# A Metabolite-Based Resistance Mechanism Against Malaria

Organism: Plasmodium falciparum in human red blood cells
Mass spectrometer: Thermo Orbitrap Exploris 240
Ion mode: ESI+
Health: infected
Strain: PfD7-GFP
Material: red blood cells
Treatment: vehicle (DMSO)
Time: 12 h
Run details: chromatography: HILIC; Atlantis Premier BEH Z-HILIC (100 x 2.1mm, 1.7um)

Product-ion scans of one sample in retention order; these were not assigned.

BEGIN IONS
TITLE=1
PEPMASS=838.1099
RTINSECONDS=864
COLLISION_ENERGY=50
110.0711 999
110.8631 673
130.9445 675
256.9609 649
351.7066 664
638.4041 744
END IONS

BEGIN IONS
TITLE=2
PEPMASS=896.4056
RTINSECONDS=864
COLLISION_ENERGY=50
419.8919 999
609.5424 977
654.3698 979
END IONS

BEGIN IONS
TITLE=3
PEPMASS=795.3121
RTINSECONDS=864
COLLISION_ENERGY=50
112.8459 968
126.8872 980
138.8407 919
421.2666 999
508.1953 982
END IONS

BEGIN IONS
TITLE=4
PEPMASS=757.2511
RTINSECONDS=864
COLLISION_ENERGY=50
654.3643 999
END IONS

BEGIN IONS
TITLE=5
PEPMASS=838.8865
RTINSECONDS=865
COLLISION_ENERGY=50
110.0714 999
120.0812 626
129.1030 371
549.0796 415
END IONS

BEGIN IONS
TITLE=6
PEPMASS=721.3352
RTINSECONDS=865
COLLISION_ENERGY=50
757.9659 766
2550.6284 999
END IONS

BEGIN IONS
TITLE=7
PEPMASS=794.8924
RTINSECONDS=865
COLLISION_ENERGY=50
95.8607 921
183.7500 999
209.5792 763
611.0695 788
END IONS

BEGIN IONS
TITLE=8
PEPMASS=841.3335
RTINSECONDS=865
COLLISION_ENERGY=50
467.1891 504
476.2614 236
538.2241 249
553.3117 533
593.3324 270
612.3838 247
637.3328 221
654.3569 999
655.3626 254
656.3719 235
767.4467 908
768.4495 377
772.4257 503
772.9248 357
773.4263 266
795.4070 242
813.4269 260
820.4854 239
END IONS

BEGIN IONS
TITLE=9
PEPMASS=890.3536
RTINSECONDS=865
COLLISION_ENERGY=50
467.1874 260
494.2685 301
524.2507 457
553.3120 442
575.3107 270
654.3580 999
655.3613 319
693.3829 388
726.3815 246
749.4485 287
767.4416 959
768.4421 257
772.4274 343
772.9233 299
795.4182 304
820.4825 320
866.4979 463
888.2977 323
END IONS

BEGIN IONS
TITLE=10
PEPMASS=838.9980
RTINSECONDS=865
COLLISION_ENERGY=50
110.0715 999
124.6758 311
129.1023 329
131.5347 297
137.5167 291
165.2218 352
179.5777 310
212.6951 352
276.6482 359
618.6101 360
END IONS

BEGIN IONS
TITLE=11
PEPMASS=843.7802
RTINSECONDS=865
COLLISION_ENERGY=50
654.3714 999
841.5126 709
END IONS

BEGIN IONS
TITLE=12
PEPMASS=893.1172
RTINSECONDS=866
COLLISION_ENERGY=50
767.4456 999
END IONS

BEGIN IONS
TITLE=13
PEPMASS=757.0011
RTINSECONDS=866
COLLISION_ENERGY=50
654.3627 999
END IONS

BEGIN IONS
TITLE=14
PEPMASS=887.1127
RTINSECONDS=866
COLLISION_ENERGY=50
110.0715 999
120.0812 378
128.7444 294
182.4438 340
675.4135 312
END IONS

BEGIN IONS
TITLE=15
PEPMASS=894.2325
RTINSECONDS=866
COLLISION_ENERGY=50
408.4357 939
449.9005 752
452.7129 999
654.3615 852
END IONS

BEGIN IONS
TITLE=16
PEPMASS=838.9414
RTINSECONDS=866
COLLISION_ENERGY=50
95.0610 391
110.0718 999
218.1855 405
392.7445 387
440.0774 443
471.9662 490
676.1772 439
END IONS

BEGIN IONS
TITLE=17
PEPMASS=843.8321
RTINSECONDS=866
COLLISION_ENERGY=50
494.5776 596
654.3666 999
END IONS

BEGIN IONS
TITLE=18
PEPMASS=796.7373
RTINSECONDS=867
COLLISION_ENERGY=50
422.2382 410
637.3357 637
654.3654 853
749.4232 473
767.4442 999
768.4597 449
END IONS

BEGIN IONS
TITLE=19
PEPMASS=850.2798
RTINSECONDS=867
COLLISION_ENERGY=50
689.3686 999
END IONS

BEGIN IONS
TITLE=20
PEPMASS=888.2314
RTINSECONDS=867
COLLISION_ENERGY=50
110.0715 999
114.9832 385
129.1022 555
132.0635 334
320.9009 315
363.0253 340
381.3295 466
486.7496 332
694.1396 409
END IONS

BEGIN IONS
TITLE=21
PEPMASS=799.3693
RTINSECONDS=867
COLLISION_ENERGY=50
543.3072 639
796.6882 999
END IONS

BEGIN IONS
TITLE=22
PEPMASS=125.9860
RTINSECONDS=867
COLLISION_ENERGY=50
40.0879 578
60.4892 642
73.8305 543
80.8472 612
82.4096 575
84.9602 999
108.0449 990
END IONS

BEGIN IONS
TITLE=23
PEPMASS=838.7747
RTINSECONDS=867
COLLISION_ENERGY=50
526.1980 999
END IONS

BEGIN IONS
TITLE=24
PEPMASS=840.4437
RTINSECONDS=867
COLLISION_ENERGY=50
654.3570 999
767.4361 633
END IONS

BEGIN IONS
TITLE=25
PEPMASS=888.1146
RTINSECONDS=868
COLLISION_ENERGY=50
94.4876 340
110.0711 999
120.0814 506
148.4920 321
167.6756 335
398.6279 334
443.7030 352
END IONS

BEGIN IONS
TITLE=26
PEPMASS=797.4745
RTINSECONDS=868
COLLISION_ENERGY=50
412.2160 412
466.2764 439
467.1888 366
542.2895 364
553.3080 477
554.2970 358
584.3150 307
602.4537 326
654.3620 999
655.3597 451
767.4490 747
772.4391 390
794.9080 456
795.8685 400
END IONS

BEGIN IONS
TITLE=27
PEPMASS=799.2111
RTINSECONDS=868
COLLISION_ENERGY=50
429.9377 739
553.3260 751
674.5482 568
698.3615 607
737.3916 999
END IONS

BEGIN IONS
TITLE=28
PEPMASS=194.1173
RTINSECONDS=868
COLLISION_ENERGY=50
58.0651 248
107.0495 287
131.8736 115
135.0439 999
194.1180 500
END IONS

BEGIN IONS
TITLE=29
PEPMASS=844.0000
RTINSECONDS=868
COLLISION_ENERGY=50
843.6741 999
843.8888 814
864.1706 701
997.2518 938
2299.7969 723
END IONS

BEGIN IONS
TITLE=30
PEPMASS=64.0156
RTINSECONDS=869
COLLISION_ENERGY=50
41.6342 804
43.7149 880
44.0115 999
44.2286 906
44.3963 816
44.8554 850
45.0754 899
45.4920 840
48.8337 920
49.9124 824
51.0898 831
52.3009 799
53.6966 871
54.1360 843
54.9760 819
57.1193 838
61.2332 843
61.7815 795
END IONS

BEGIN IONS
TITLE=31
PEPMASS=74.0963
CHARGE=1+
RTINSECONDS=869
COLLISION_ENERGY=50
46.0651 105
74.0964 999
END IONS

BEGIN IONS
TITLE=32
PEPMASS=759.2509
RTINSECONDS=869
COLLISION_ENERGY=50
411.1458 999
END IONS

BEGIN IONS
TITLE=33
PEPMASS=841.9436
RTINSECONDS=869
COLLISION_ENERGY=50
417.2253 210
464.7389 275
467.1882 345
471.2575 259
538.2296 308
539.3096 281
546.2564 254
553.3118 679
637.3364 398
654.3599 783
767.4460 999
768.4529 444
772.4196 234
820.4922 299
831.1409 438
END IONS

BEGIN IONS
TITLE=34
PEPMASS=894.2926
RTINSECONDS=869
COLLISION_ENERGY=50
428.6008 999
546.8928 816
END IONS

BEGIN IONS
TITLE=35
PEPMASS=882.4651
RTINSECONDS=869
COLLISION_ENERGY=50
110.0712 999
114.0506 182
129.1027 227
136.0766 190
137.1262 183
END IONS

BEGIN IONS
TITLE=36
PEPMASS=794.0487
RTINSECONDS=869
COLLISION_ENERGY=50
93.2886 753
110.0723 967
143.5973 753
231.0221 999
405.1180 750
END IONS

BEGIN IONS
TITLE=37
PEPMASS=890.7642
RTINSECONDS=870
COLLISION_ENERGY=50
445.2108 278
467.1880 358
477.2510 275
524.2499 276
538.2259 302
553.3110 395
654.3557 999
655.3644 401
656.3682 432
693.3820 345
749.4393 332
767.4378 979
768.4438 577
772.4261 320
772.9262 373
820.4938 348
866.5112 411
880.4894 286
END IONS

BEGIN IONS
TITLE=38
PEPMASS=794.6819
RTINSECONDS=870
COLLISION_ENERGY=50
110.0712 992
228.4173 999
473.5160 924
END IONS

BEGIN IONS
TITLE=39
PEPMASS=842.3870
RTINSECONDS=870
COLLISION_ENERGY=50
820.5027 999
END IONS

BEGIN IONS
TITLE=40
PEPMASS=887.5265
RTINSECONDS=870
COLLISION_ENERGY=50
110.0713 999
118.1095 381
152.0354 393
199.7874 396
237.7810 368
320.2100 335
521.5604 411
END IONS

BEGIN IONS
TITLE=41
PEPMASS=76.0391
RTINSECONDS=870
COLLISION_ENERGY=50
41.4864 999
42.2925 784
45.8579 758
47.0460 839
47.7195 785
50.6794 938
51.5356 826
52.0982 883
55.1056 800
58.1088 764
59.1696 909
64.9873 762
65.8989 852
66.2802 797
71.3974 883
73.3665 813
74.2109 914
76.0396 964
END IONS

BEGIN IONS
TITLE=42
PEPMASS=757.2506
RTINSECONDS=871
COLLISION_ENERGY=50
755.9636 871
757.3203 714
757.5040 999
3624.4734 779
END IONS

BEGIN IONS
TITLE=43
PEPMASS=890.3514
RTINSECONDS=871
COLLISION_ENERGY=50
441.1943 374
445.2078 280
467.1820 315
538.2294 308
553.3149 475
654.3598 999
718.3865 287
724.3619 284
749.4482 331
760.4172 288
767.4469 803
768.4518 310
772.4270 514
807.4334 307
820.4786 625
829.4449 317
866.4959 361
867.5101 333
END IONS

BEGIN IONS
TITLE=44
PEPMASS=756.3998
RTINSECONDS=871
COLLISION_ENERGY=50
84.0808 820
86.0963 502
110.0714 999
120.0811 284
129.1027 462
143.1357 312
END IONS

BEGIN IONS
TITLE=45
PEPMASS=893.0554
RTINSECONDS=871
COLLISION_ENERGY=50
643.3928 612
654.3704 999
700.1169 682
END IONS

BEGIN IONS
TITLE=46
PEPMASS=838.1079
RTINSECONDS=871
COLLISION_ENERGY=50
94.2056 566
110.0712 999
124.5102 506
793.7307 608
END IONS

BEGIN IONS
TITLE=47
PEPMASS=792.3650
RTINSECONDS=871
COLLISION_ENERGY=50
254.7517 799
393.4359 850
496.4713 853
513.6041 792
515.2189 999
END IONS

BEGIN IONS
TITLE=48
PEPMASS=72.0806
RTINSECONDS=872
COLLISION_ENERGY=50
55.0543 9
72.0807 999
END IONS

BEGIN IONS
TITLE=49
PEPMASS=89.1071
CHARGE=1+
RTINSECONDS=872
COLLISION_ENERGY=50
72.0807 999
89.1071 30
END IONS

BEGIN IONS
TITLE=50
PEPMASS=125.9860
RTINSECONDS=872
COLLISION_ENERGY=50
41.9021 398
50.2300 487
50.6312 474
60.2186 452
84.9597 999
108.0441 640
END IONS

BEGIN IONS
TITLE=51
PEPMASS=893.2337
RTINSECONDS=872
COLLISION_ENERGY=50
688.3908 880
808.4388 999
END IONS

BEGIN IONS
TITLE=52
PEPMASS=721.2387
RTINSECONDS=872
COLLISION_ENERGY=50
519.8613 999
581.7948 875
END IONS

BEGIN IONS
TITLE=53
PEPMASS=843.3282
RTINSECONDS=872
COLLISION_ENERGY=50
843.7434 999
5245.6387 918
END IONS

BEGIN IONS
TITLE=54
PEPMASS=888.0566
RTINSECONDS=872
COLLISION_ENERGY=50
94.1107 384
110.0714 999
146.0009 364
175.9009 369
END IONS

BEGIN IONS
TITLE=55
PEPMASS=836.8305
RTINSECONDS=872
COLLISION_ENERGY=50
107.1075 300
110.0713 999
518.5864 262
548.2349 281
738.0237 270
END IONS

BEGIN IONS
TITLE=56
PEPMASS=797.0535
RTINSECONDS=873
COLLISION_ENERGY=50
457.2158 247
467.1871 510
484.2842 325
530.2923 356
535.3522 284
553.3118 521
554.2997 392
620.9962 291
637.3284 318
654.3610 878
655.3547 450
656.3718 370
749.4414 399
767.4458 999
768.4454 415
772.4371 620
END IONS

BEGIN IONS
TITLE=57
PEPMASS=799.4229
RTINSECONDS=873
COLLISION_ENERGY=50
448.1631 860
767.4466 999
END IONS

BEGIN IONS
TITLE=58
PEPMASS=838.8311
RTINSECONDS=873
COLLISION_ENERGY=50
91.1507 330
110.0712 999
124.9013 303
129.1020 453
177.5149 390
265.3903 334
354.5088 323
END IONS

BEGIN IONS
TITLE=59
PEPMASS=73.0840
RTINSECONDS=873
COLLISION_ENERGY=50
46.3239 39
49.7837 35
58.9533 36
73.0840 999
END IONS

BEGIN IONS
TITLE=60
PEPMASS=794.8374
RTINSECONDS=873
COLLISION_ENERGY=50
86.0966 948
90.1523 771
124.5764 999
207.1381 847
469.1026 945
END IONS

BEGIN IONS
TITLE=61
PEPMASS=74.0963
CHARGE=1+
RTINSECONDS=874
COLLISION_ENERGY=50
46.0651 112
74.0964 999
END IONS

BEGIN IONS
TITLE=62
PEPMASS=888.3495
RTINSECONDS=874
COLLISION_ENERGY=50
110.0714 999
354.3677 386
633.7462 352
810.7015 353
END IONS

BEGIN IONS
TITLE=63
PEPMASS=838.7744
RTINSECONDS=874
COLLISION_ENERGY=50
110.0716 999
120.0807 717
129.1019 459
166.0617 384
557.9901 319
558.1229 319
END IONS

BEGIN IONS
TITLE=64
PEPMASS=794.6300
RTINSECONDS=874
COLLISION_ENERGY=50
91.9902 934
96.1427 855
131.4208 825
148.7250 942
287.1223 999
575.0781 955
END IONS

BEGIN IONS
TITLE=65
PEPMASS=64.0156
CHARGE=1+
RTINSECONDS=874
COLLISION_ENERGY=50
40.6197 818
40.8834 882
41.0172 845
45.2397 844
45.3272 808
45.7147 802
47.1192 790
48.0171 858
48.1249 889
54.7730 879
54.9666 834
55.1208 950
56.1379 913
57.7137 878
59.6111 860
60.5318 874
61.0531 881
61.5992 999
END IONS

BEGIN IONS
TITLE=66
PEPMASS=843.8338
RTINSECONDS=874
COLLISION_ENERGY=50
557.5671 655
748.2752 999
840.1619 805
END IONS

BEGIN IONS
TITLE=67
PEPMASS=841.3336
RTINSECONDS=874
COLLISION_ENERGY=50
445.2107 225
467.1896 545
524.2479 309
538.2243 355
553.3117 384
637.3303 274
654.3538 999
655.3626 262
656.3665 232
767.4482 818
768.4476 352
772.4256 417
772.9239 357
791.4095 231
792.4191 240
813.4239 305
820.4813 279
831.1269 282
END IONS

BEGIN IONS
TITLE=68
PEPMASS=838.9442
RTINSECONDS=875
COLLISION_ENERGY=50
92.0348 271
110.0715 999
120.0815 358
129.1019 557
219.7811 332
424.0889 274
424.3413 288
531.4656 259
END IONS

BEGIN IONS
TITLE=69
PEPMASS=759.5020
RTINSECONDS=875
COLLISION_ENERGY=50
649.5034 999
END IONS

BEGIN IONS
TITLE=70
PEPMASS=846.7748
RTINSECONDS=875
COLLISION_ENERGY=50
447.8358 999
END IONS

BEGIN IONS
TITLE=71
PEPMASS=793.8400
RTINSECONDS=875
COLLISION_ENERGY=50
180.1718 897
226.7699 999
518.6035 927
722.4637 861
END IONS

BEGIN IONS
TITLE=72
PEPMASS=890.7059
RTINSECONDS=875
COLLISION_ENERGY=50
467.1871 297
524.2463 258
538.2216 263
553.3094 413
591.3244 209
637.3359 264
654.3560 987
655.3602 296
656.3696 244
693.3821 243
718.3782 247
750.4356 216
767.4409 999
768.4500 501
772.4164 281
813.4259 214
866.5190 231
867.4898 235
END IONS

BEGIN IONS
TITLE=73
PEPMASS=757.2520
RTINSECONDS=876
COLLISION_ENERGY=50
645.3065 898
654.3586 999
END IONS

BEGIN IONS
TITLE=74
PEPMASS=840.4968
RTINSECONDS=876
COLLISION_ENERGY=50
654.3582 901
767.4325 999
END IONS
